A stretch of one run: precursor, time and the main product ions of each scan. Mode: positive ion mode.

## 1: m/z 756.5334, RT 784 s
122.097 = 5; 228.138 = 3; 246.148 = 3; 256.133 = 6; 274.144 = 4; 284.126 = 3; 292.150 = 7; 302.138 = 7; 317.172 = 3; 318.163 = 3; 320.149 = 35; 321.156 = 12; 322.159 = 4; 360.146 = 3; 472.272 = 3; 473.280 = 4; 584.391 = 14; 585.388 = 5; 586.393 = 5; 644.417 = 9; 696.519 = 17; 697.528 = 6; 711.384 = 11; 712.385 = 6; 752.633 = 6; 753.631 = 4; 754.618 = 8; 756.538 = 100

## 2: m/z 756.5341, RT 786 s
165.054 = 2; 201.129 = 2; 228.138 = 3; 246.147 = 2; 256.132 = 5; 257.138 = 3; 274.143 = 5; 275.146 = 2; 292.154 = 5; 293.164 = 2; 302.141 = 7; 317.169 = 2; 320.148 = 39; 321.150 = 5; 322.157 = 2; 472.269 = 6; 473.269 = 2; 584.390 = 11; 585.397 = 4; 644.409 = 7; 645.419 = 4; 696.516 = 16; 697.518 = 4; 698.526 = 2; 712.377 = 2; 753.648 = 2; 754.618 = 3; 756.536 = 100

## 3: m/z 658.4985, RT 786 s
161.061 = 12; 165.054 = 5; 179.071 = 11; 189.054 = 5; 197.080 = 7; 207.066 = 22; 225.076 = 48; 226.077 = 7; 243.084 = 5; 355.208 = 4; 377.194 = 10; 434.249 = 9; 435.256 = 5; 437.211 = 10; 467.339 = 8; 489.317 = 23; 490.320 = 4; 546.377 = 17; 547.378 = 8; 549.335 = 13; 550.338 = 6; 601.440 = 19; 602.445 = 10; 655.102 = 4; 655.503 = 4; 656.490 = 6; 656.616 = 19; 658.501 = 100

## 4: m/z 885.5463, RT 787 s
251.179 = 9; 371.900 = 9; 506.228 = 9; 509.277 = 8; 531.232 = 20; 532.237 = 12; 533.254 = 9; 547.230 = 86; 548.239 = 33; 549.248 = 26; 550.262 = 10; 552.214 = 9; 575.250 = 11; 579.261 = 24; 589.239 = 9; 591.262 = 19; 606.247 = 51; 607.260 = 61; 608.259 = 62; 609.270 = 50; 610.269 = 11; 611.265 = 9; 775.526 = 21; 881.717 = 8; 882.629 = 9; 883.540 = 10; 883.635 = 15; 885.552 = 100

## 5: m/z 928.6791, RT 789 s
164.076 = 11; 222.258 = 11; 277.104 = 16; 305.102 = 33; 306.107 = 15; 306.196 = 11; 316.164 = 14; 323.113 = 38; 324.111 = 24; 326.174 = 14; 362.154 = 13; 372.180 = 14; 378.151 = 12; 380.160 = 14; 478.275 = 11; 521.127 = 12; 587.218 = 12; 799.543 = 21; 816.547 = 18; 819.515 = 13; 820.525 = 11; 868.677 = 14; 870.629 = 11; 871.623 = 25; 925.535 = 25; 926.545 = 13; 926.668 = 37; 928.689 = 100

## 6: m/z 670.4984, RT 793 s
144.123 = 5; 145.104 = 3; 153.052 = 3; 177.089 = 7; 218.138 = 3; 236.151 = 3; 311.316 = 7; 334.126 = 5; 387.302 = 5; 428.235 = 5; 446.250 = 10; 446.388 = 12; 447.259 = 4; 447.388 = 5; 448.256 = 4; 460.391 = 3; 474.391 = 3; 539.391 = 4; 558.376 = 29; 559.379 = 16; 560.378 = 5; 589.840 = 4; 629.426 = 3; 667.434 = 3; 667.480 = 4; 668.619 = 5; 670.500 = 100

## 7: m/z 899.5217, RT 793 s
315.191 = 10; 503.244 = 32; 504.247 = 26; 515.246 = 10; 521.253 = 36; 533.235 = 10; 537.252 = 52; 538.256 = 78; 538.312 = 10; 539.260 = 12; 563.228 = 34; 564.229 = 18; 565.246 = 72; 566.245 = 43; 579.241 = 14; 581.276 = 21; 582.276 = 12; 606.252 = 23; 607.253 = 35; 608.253 = 18; 620.287 = 10; 625.268 = 100; 626.271 = 17; 675.363 = 14; 816.552 = 14; 885.557 = 25; 886.561 = 20; 899.532 = 16

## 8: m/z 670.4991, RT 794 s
252.267 = 9; 268.279 = 6; 316.114 = 8; 334.132 = 6; 446.247 = 21; 446.387 = 13; 447.254 = 7; 447.387 = 4; 558.375 = 30; 559.382 = 23; 560.375 = 5; 666.591 = 4; 668.643 = 12; 670.499 = 100

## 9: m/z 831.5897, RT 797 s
236.147 = 5; 249.075 = 7; 267.085 = 6; 268.090 = 12; 285.095 = 10; 322.235 = 11; 335.221 = 9; 463.305 = 6; 478.353 = 14; 496.362 = 9; 549.482 = 8; 572.479 = 31; 573.496 = 6; 607.329 = 10; 719.476 = 8; 720.464 = 5; 773.593 = 6; 827.543 = 7; 828.555 = 7; 829.536 = 6; 829.581 = 12; 829.618 = 16; 831.595 = 100

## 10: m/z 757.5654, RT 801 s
132.104 = 5; 236.148 = 11; 282.051 = 6; 299.057 = 8; 302.133 = 6; 305.174 = 7; 307.207 = 9; 320.120 = 5; 355.073 = 9; 431.254 = 12; 475.381 = 7; 479.369 = 7; 480.377 = 8; 498.380 = 17; 499.383 = 5; 504.366 = 7; 515.383 = 25; 516.384 = 5; 517.369 = 6; 533.319 = 8; 645.447 = 14; 646.444 = 5; 753.639 = 12; 754.628 = 28; 755.571 = 6; 755.621 = 15; 755.681 = 17; 757.572 = 100

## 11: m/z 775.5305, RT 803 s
221.066 = 5; 247.064 = 8; 335.217 = 6; 342.329 = 7; 463.362 = 6; 514.395 = 10; 663.407 = 11; 664.405 = 4; 665.416 = 6; 771.601 = 8; 772.624 = 5; 773.423 = 4; 773.525 = 7; 773.568 = 5; 773.613 = 11; 775.537 = 100

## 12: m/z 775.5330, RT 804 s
177.084 = 8; 216.117 = 9; 236.148 = 6; 239.098 = 5; 267.091 = 14; 285.099 = 8; 391.279 = 4; 493.261 = 7; 500.387 = 4; 551.265 = 4; 663.412 = 14; 664.408 = 9; 717.549 = 5; 771.605 = 7; 772.608 = 6; 773.506 = 6; 773.602 = 12; 775.539 = 100

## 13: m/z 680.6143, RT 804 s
144.099 = 8; 147.110 = 7; 262.245 = 10; 265.279 = 8; 280.305 = 9; 307.276 = 9; 311.294 = 5; 312.299 = 9; 324.098 = 8; 347.289 = 5; 404.422 = 6; 440.369 = 6; 458.389 = 5; 472.358 = 6; 646.690 = 8; 660.667 = 9; 661.692 = 10; 677.458 = 8; 678.447 = 10; 678.570 = 13; 678.633 = 7; 680.620 = 100

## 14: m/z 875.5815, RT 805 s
259.097 = 10; 261.114 = 10; 277.106 = 10; 287.091 = 13; 305.104 = 13; 323.112 = 52; 324.118 = 15; 325.121 = 10; 420.204 = 9; 446.244 = 8; 535.230 = 11; 592.260 = 8; 594.282 = 7; 595.255 = 22; 703.437 = 10; 763.465 = 9; 779.636 = 9; 812.595 = 11; 814.610 = 7; 815.565 = 16; 816.560 = 9; 817.560 = 8; 871.572 = 8; 871.609 = 10; 872.622 = 54; 873.553 = 10; 873.620 = 32; 875.581 = 100

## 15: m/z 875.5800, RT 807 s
117.100 = 5; 231.099 = 7; 259.096 = 14; 272.166 = 4; 277.106 = 14; 290.180 = 8; 305.099 = 14; 307.132 = 4; 323.111 = 16; 324.115 = 12; 362.160 = 11; 379.177 = 7; 421.194 = 4; 516.283 = 4; 596.251 = 8; 700.489 = 6; 703.433 = 7; 704.428 = 4; 756.514 = 4; 762.495 = 4; 764.467 = 4; 815.563 = 10; 816.563 = 5; 871.591 = 6; 871.725 = 5; 872.625 = 57; 873.630 = 39; 875.586 = 100

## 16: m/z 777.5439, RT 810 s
150.132 = 7; 177.086 = 6; 185.128 = 7; 249.071 = 5; 265.083 = 7; 266.071 = 5; 313.272 = 5; 346.211 = 5; 381.137 = 5; 463.314 = 8; 490.375 = 7; 497.305 = 18; 498.318 = 10; 499.321 = 6; 516.412 = 7; 521.318 = 8; 663.423 = 9; 664.411 = 8; 665.429 = 9; 773.621 = 7; 774.568 = 7; 774.605 = 14; 775.436 = 5; 775.534 = 35; 777.545 = 100

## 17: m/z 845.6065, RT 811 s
145.067 = 5; 207.097 = 8; 217.088 = 4; 235.094 = 3; 236.146 = 4; 251.088 = 3; 279.087 = 10; 279.147 = 3; 280.090 = 3; 297.097 = 12; 298.095 = 3; 492.210 = 4; 503.244 = 30; 504.251 = 13; 521.253 = 9; 561.345 = 3; 565.244 = 40; 566.247 = 12; 673.459 = 4; 674.471 = 4; 733.493 = 7; 734.496 = 6; 785.590 = 10; 786.587 = 6; 842.645 = 13; 843.543 = 25; 843.650 = 12; 845.611 = 100

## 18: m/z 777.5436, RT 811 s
97.028 = 5; 104.103 = 5; 146.128 = 6; 221.083 = 5; 236.152 = 4; 247.056 = 6; 249.074 = 12; 267.085 = 10; 268.089 = 4; 337.270 = 4; 497.310 = 16; 498.320 = 16; 514.415 = 11; 521.320 = 10; 659.431 = 7; 663.401 = 5; 666.433 = 4; 715.518 = 6; 741.631 = 4; 742.593 = 6; 773.581 = 5; 774.555 = 5; 775.533 = 22; 775.664 = 4; 777.545 = 100

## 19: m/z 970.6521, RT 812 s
146.116 = 13; 308.165 = 8; 354.178 = 11; 363.138 = 5; 372.180 = 11; 400.177 = 10; 400.244 = 6; 418.186 = 13; 419.208 = 6; 474.249 = 5; 798.529 = 8; 910.651 = 8; 911.623 = 7; 967.616 = 9; 968.669 = 6; 968.729 = 7; 970.654 = 100

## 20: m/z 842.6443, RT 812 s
207.103 = 10; 233.082 = 13; 235.096 = 18; 261.080 = 10; 279.086 = 56; 280.090 = 10; 297.096 = 28; 491.207 = 11; 503.244 = 47; 504.247 = 28; 521.255 = 31; 561.342 = 10; 565.243 = 100; 566.249 = 48; 567.255 = 10; 618.393 = 9; 619.394 = 8; 621.364 = 8; 673.464 = 32; 674.470 = 12; 730.521 = 9; 733.484 = 30; 734.496 = 10; 778.553 = 8; 785.590 = 23; 786.590 = 19; 787.611 = 8; 842.643 = 66

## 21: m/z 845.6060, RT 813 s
207.102 = 6; 217.088 = 5; 235.097 = 12; 261.073 = 3; 279.087 = 22; 280.093 = 3; 297.096 = 11; 298.100 = 4; 503.243 = 20; 504.244 = 8; 521.251 = 9; 522.250 = 5; 561.344 = 3; 565.244 = 25; 566.243 = 8; 621.356 = 4; 673.461 = 11; 674.472 = 5; 730.512 = 4; 731.523 = 4; 733.487 = 10; 734.495 = 9; 785.592 = 12; 786.587 = 10; 842.646 = 10; 843.542 = 10; 843.645 = 7; 845.611 = 100

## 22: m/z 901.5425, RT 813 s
519.237 = 8; 520.244 = 13; 531.231 = 7; 533.256 = 13; 547.228 = 5; 548.277 = 5; 565.244 = 7; 567.250 = 15; 591.263 = 12; 592.266 = 19; 593.270 = 34; 595.255 = 5; 607.251 = 14; 608.264 = 7; 609.267 = 5; 625.267 = 13; 626.275 = 14; 627.281 = 22; 628.286 = 7; 758.449 = 9; 814.503 = 8; 869.524 = 8; 870.537 = 5; 883.535 = 6; 885.541 = 5; 899.501 = 6; 899.695 = 5; 901.545 = 100

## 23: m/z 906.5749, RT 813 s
146.116 = 10; 433.212 = 15; 461.225 = 11; 533.249 = 17; 537.233 = 24; 547.229 = 22; 548.241 = 12; 566.244 = 10; 567.261 = 40; 568.262 = 16; 587.257 = 11; 593.271 = 13; 607.260 = 39; 608.252 = 15; 609.268 = 12; 625.261 = 51; 626.271 = 38; 626.333 = 10; 627.279 = 56; 628.281 = 34; 629.285 = 16; 631.244 = 18; 868.567 = 11; 871.535 = 11; 902.550 = 49; 903.562 = 100; 904.565 = 49; 906.586 = 68

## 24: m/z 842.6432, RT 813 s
161.097 = 14; 189.090 = 12; 205.089 = 13; 207.101 = 23; 235.097 = 28; 251.092 = 18; 279.085 = 100; 280.088 = 17; 281.088 = 11; 297.096 = 51; 305.172 = 14; 409.223 = 15; 491.210 = 13; 503.244 = 71; 504.244 = 26; 521.258 = 18; 522.259 = 11; 565.243 = 97; 566.251 = 45; 651.478 = 15; 673.456 = 18; 674.460 = 11; 730.521 = 22; 733.484 = 35; 785.589 = 57; 786.599 = 31; 840.629 = 14; 842.646 = 56

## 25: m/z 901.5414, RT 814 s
519.239 = 15; 520.245 = 16; 533.253 = 39; 534.253 = 14; 547.234 = 14; 548.242 = 18; 559.248 = 12; 565.250 = 18; 567.255 = 12; 581.239 = 12; 591.262 = 47; 592.264 = 43; 593.274 = 67; 594.278 = 15; 607.257 = 51; 608.265 = 28; 609.260 = 15; 624.258 = 19; 625.267 = 56; 626.266 = 26; 627.284 = 30; 869.518 = 20; 870.529 = 11; 871.533 = 11; 883.535 = 14; 884.541 = 11; 885.538 = 12; 901.547 = 100

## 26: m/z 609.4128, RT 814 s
252.229 = 9; 314.272 = 7; 333.284 = 4; 369.203 = 6; 441.226 = 7; 443.219 = 5; 607.416 = 9; 609.416 = 100

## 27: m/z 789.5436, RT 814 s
146.116 = 6; 207.141 = 11; 235.094 = 13; 236.107 = 5; 236.147 = 8; 270.097 = 8; 274.172 = 8; 279.085 = 16; 280.088 = 8; 349.173 = 10; 484.389 = 5; 514.427 = 6; 530.447 = 13; 548.395 = 9; 562.345 = 9; 565.295 = 5; 677.419 = 18; 678.445 = 9; 679.458 = 10; 729.555 = 9; 781.047 = 8; 785.573 = 8; 786.577 = 28; 786.717 = 5; 787.595 = 26; 789.547 = 100

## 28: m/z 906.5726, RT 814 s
146.117 = 14; 431.220 = 11; 492.232 = 12; 520.244 = 22; 537.231 = 12; 548.236 = 19; 565.247 = 13; 567.257 = 18; 575.223 = 14; 576.234 = 12; 591.270 = 12; 592.258 = 19; 593.269 = 14; 594.277 = 16; 607.252 = 53; 608.252 = 23; 609.263 = 21; 624.265 = 19; 625.263 = 64; 626.268 = 40; 627.277 = 60; 871.519 = 13; 885.551 = 14; 902.552 = 29; 902.648 = 11; 903.562 = 93; 904.571 = 100; 906.575 = 43

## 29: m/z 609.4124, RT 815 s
287.138 = 4; 314.266 = 4; 369.206 = 3; 441.239 = 11; 594.585 = 4; 609.416 = 100

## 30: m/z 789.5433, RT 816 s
161.092 = 3; 178.102 = 3; 207.104 = 7; 208.104 = 3; 234.087 = 4; 235.100 = 4; 236.148 = 4; 269.029 = 4; 279.087 = 9; 297.098 = 4; 379.238 = 3; 505.275 = 8; 506.294 = 3; 563.336 = 3; 565.298 = 3; 618.402 = 4; 674.463 = 4; 677.426 = 17; 678.426 = 9; 679.440 = 4; 684.625 = 4; 729.526 = 9; 730.542 = 5; 731.534 = 3; 732.528 = 7; 786.597 = 17; 787.594 = 12; 789.549 = 100

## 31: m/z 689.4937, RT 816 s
353.128 = 6; 455.211 = 8; 465.242 = 7; 577.368 = 10; 578.369 = 14; 579.374 = 5; 686.484 = 5; 686.526 = 8; 687.367 = 7; 687.440 = 6; 687.518 = 12; 689.495 = 100

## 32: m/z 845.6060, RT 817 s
207.100 = 6; 217.085 = 8; 235.094 = 4; 251.089 = 6; 261.073 = 7; 279.086 = 31; 280.090 = 6; 297.098 = 22; 298.100 = 5; 503.245 = 14; 504.252 = 3; 521.251 = 3; 561.340 = 3; 565.247 = 18; 566.250 = 6; 621.354 = 3; 673.457 = 11; 674.459 = 4; 731.509 = 3; 733.482 = 9; 734.489 = 5; 785.590 = 15; 786.603 = 9; 787.592 = 3; 842.645 = 13; 843.539 = 9; 843.643 = 14; 845.609 = 100

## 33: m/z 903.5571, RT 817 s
519.234 = 8; 535.228 = 8; 547.232 = 10; 548.241 = 13; 549.238 = 11; 550.257 = 10; 564.235 = 13; 565.245 = 14; 566.249 = 14; 575.219 = 9; 575.261 = 9; 582.260 = 8; 591.255 = 9; 592.212 = 11; 607.255 = 43; 608.257 = 27; 623.253 = 8; 623.310 = 8; 624.250 = 17; 625.261 = 43; 626.265 = 17; 627.276 = 9; 661.312 = 9; 662.310 = 8; 899.682 = 9; 901.537 = 10; 901.671 = 16; 903.558 = 100

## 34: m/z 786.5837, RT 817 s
152.841 = 12; 189.088 = 13; 207.102 = 17; 217.084 = 26; 233.078 = 21; 235.098 = 27; 236.150 = 26; 261.071 = 18; 279.085 = 100; 280.090 = 16; 297.095 = 44; 317.170 = 17; 353.159 = 13; 393.159 = 15; 505.270 = 32; 565.308 = 20; 617.400 = 50; 618.400 = 16; 673.452 = 15; 674.461 = 39; 677.425 = 55; 678.428 = 16; 728.470 = 13; 729.525 = 69; 730.525 = 28; 733.495 = 15; 784.575 = 18; 786.580 = 90

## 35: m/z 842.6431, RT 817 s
187.078 = 11; 207.101 = 17; 217.083 = 10; 235.091 = 16; 236.094 = 10; 251.092 = 19; 261.073 = 12; 279.086 = 100; 280.095 = 15; 297.092 = 36; 409.205 = 11; 503.248 = 24; 504.243 = 14; 505.249 = 11; 521.247 = 16; 561.335 = 14; 565.242 = 40; 566.254 = 11; 621.356 = 10; 651.478 = 14; 673.460 = 27; 730.539 = 10; 733.488 = 28; 734.486 = 12; 785.588 = 35; 786.586 = 27; 840.642 = 14; 842.640 = 72

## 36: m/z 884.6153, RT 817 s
328.158 = 4; 392.167 = 5; 459.224 = 5; 503.245 = 6; 515.245 = 7; 521.235 = 5; 531.237 = 34; 532.240 = 10; 533.247 = 7; 536.234 = 8; 541.223 = 5; 548.233 = 12; 549.250 = 26; 550.250 = 6; 551.261 = 4; 559.234 = 19; 560.235 = 11; 577.248 = 5; 590.256 = 4; 591.259 = 100; 592.258 = 35; 593.275 = 8; 608.257 = 27; 609.270 = 45; 610.272 = 20; 611.266 = 5; 869.569 = 7; 884.618 = 25

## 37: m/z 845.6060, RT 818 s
189.090 = 3; 207.104 = 4; 233.078 = 3; 235.096 = 7; 251.090 = 6; 279.087 = 24; 280.087 = 7; 297.094 = 12; 298.101 = 3; 503.242 = 5; 504.247 = 4; 561.338 = 4; 565.244 = 8; 566.250 = 3; 567.260 = 5; 618.396 = 4; 673.461 = 11; 674.463 = 4; 731.521 = 3; 733.482 = 14; 734.492 = 7; 785.590 = 13; 786.593 = 6; 787.589 = 5; 842.645 = 13; 843.546 = 8; 843.641 = 10; 845.610 = 100

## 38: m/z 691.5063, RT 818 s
355.130 = 7; 449.248 = 6; 458.385 = 4; 465.250 = 5; 523.335 = 6; 577.367 = 7; 579.385 = 25; 580.374 = 8; 687.551 = 4; 688.561 = 8; 689.503 = 22; 689.591 = 6; 691.510 = 100

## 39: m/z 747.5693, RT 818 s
236.151 = 8; 258.158 = 8; 462.382 = 9; 469.310 = 5; 477.304 = 6; 488.390 = 17; 489.394 = 6; 523.329 = 6; 524.318 = 6; 633.433 = 12; 635.445 = 20; 636.451 = 14; 659.527 = 6; 709.379 = 18; 711.367 = 8; 744.576 = 13; 744.608 = 12; 745.442 = 6; 745.557 = 26; 747.576 = 100

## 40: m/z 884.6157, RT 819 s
302.175 = 8; 374.158 = 9; 392.167 = 6; 485.223 = 6; 515.247 = 7; 531.238 = 22; 532.239 = 13; 533.255 = 10; 548.231 = 8; 549.247 = 11; 550.246 = 10; 559.229 = 17; 560.237 = 10; 575.247 = 6; 591.260 = 100; 592.267 = 31; 593.260 = 12; 606.285 = 7; 607.291 = 9; 608.265 = 15; 609.271 = 34; 610.273 = 15; 713.475 = 6; 824.598 = 7; 869.551 = 8; 870.563 = 7; 881.649 = 7; 884.620 = 46

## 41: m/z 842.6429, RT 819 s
161.098 = 11; 177.062 = 15; 189.091 = 18; 205.082 = 10; 207.103 = 15; 233.080 = 16; 235.100 = 20; 251.097 = 13; 261.073 = 21; 279.084 = 100; 297.096 = 53; 503.245 = 21; 521.239 = 11; 561.341 = 12; 565.248 = 19; 566.250 = 14; 566.375 = 11; 621.366 = 12; 651.487 = 10; 673.466 = 26; 730.528 = 14; 733.485 = 37; 734.481 = 16; 783.591 = 14; 785.589 = 68; 786.595 = 18; 840.625 = 34; 842.645 = 66

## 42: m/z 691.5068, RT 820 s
450.262 = 4; 456.367 = 4; 458.381 = 5; 460.352 = 6; 465.245 = 4; 467.259 = 19; 468.262 = 6; 469.285 = 4; 577.361 = 14; 579.388 = 24; 580.387 = 9; 687.518 = 7; 688.378 = 7; 688.493 = 4; 689.496 = 30; 691.512 = 100

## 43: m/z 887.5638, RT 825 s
323.901 = 5; 328.156 = 4; 330.168 = 10; 374.157 = 9; 533.254 = 18; 534.255 = 22; 549.250 = 6; 559.212 = 4; 575.266 = 5; 591.259 = 17; 592.266 = 11; 593.274 = 15; 594.275 = 12; 606.282 = 23; 607.292 = 69; 608.295 = 38; 609.282 = 11; 610.286 = 8; 712.473 = 8; 772.502 = 8; 824.594 = 5; 825.562 = 4; 825.612 = 6; 827.552 = 10; 829.558 = 5; 884.623 = 52; 885.620 = 34; 887.572 = 100

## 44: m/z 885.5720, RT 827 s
146.122 = 11; 294.100 = 7; 328.164 = 18; 374.160 = 16; 521.261 = 8; 533.257 = 46; 534.261 = 20; 535.265 = 8; 547.221 = 8; 549.266 = 17; 550.274 = 10; 591.267 = 16; 592.271 = 36; 593.279 = 43; 594.278 = 32; 606.285 = 49; 607.292 = 100; 608.293 = 42; 609.282 = 18; 610.280 = 12; 649.421 = 7; 772.481 = 8; 824.605 = 13; 825.616 = 11; 826.637 = 7; 867.556 = 18; 868.547 = 8; 881.704 = 8

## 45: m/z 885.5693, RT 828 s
121.102 = 6; 328.153 = 6; 374.158 = 12; 531.228 = 8; 533.254 = 46; 534.260 = 22; 535.281 = 7; 536.266 = 6; 547.232 = 10; 548.238 = 7; 591.256 = 15; 592.271 = 27; 593.275 = 52; 594.288 = 17; 595.287 = 7; 606.288 = 35; 607.290 = 100; 608.293 = 43; 609.293 = 16; 611.256 = 8; 611.312 = 7; 611.457 = 6; 768.524 = 6; 824.605 = 10; 826.595 = 9; 867.538 = 11; 882.638 = 6; 885.579 = 67

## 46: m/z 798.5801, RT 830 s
118.117 = 6; 136.114 = 8; 146.115 = 7; 300.206 = 8; 500.395 = 5; 501.392 = 8; 532.401 = 7; 574.316 = 16; 686.452 = 23; 687.454 = 11; 769.637 = 8; 794.544 = 14; 794.632 = 10; 794.685 = 13; 795.605 = 11; 795.667 = 12; 796.607 = 9; 796.664 = 8; 798.587 = 100

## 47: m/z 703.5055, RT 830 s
164.093 = 35; 165.095 = 6; 307.698 = 7; 349.143 = 6; 479.259 = 7; 480.260 = 10; 591.391 = 31; 592.392 = 16; 700.545 = 6; 701.648 = 16; 703.513 = 100

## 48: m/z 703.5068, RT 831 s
164.095 = 13; 165.098 = 2; 220.146 = 2; 279.198 = 1; 300.302 = 2; 352.288 = 1; 353.285 = 1; 367.137 = 1; 367.187 = 2; 441.234 = 2; 461.254 = 2; 462.265 = 2; 479.261 = 12; 480.272 = 3; 481.254 = 1; 536.336 = 1; 591.390 = 22; 592.391 = 15; 593.407 = 5; 615.531 = 2; 673.479 = 2; 700.528 = 2; 700.861 = 1; 701.532 = 3; 701.599 = 2; 703.512 = 100

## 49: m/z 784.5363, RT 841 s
106.068 = 6; 107.068 = 5; 118.123 = 5; 121.089 = 4; 122.096 = 100; 123.096 = 17; 124.085 = 7; 124.106 = 6; 128.107 = 6; 190.161 = 4; 249.150 = 4; 551.320 = 5; 663.462 = 18; 664.454 = 5; 784.530 = 6

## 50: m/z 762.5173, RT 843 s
100.076 = 10; 102.130 = 6; 236.150 = 10; 237.152 = 6; 305.878 = 5; 363.178 = 5; 383.147 = 5; 439.209 = 14; 472.362 = 5; 482.381 = 5; 495.269 = 38; 496.271 = 20; 497.277 = 5; 498.374 = 8; 500.396 = 17; 501.396 = 10; 527.929 = 5; 551.328 = 41; 552.339 = 16; 607.392 = 18; 663.457 = 100; 664.459 = 40; 665.461 = 10; 725.373 = 13; 759.577 = 6; 760.552 = 6; 760.612 = 15; 762.519 = 10

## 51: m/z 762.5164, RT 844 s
100.073 = 5; 102.129 = 4; 236.149 = 6; 439.202 = 13; 495.268 = 51; 496.264 = 14; 497.282 = 6; 500.394 = 16; 501.397 = 4; 551.328 = 25; 552.337 = 14; 553.329 = 4; 607.392 = 13; 608.394 = 10; 609.388 = 5; 663.455 = 100; 664.457 = 46; 665.466 = 11; 673.549 = 4; 725.382 = 11; 726.387 = 8; 759.569 = 8; 760.612 = 9; 762.520 = 10

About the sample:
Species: Cyanobacteria
MS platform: maXis
Preparation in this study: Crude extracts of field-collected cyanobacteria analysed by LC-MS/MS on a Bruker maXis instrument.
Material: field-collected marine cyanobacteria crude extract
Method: maXis LC-MS/MS
Title: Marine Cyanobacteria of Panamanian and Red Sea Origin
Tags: cyanobacteria
Accession: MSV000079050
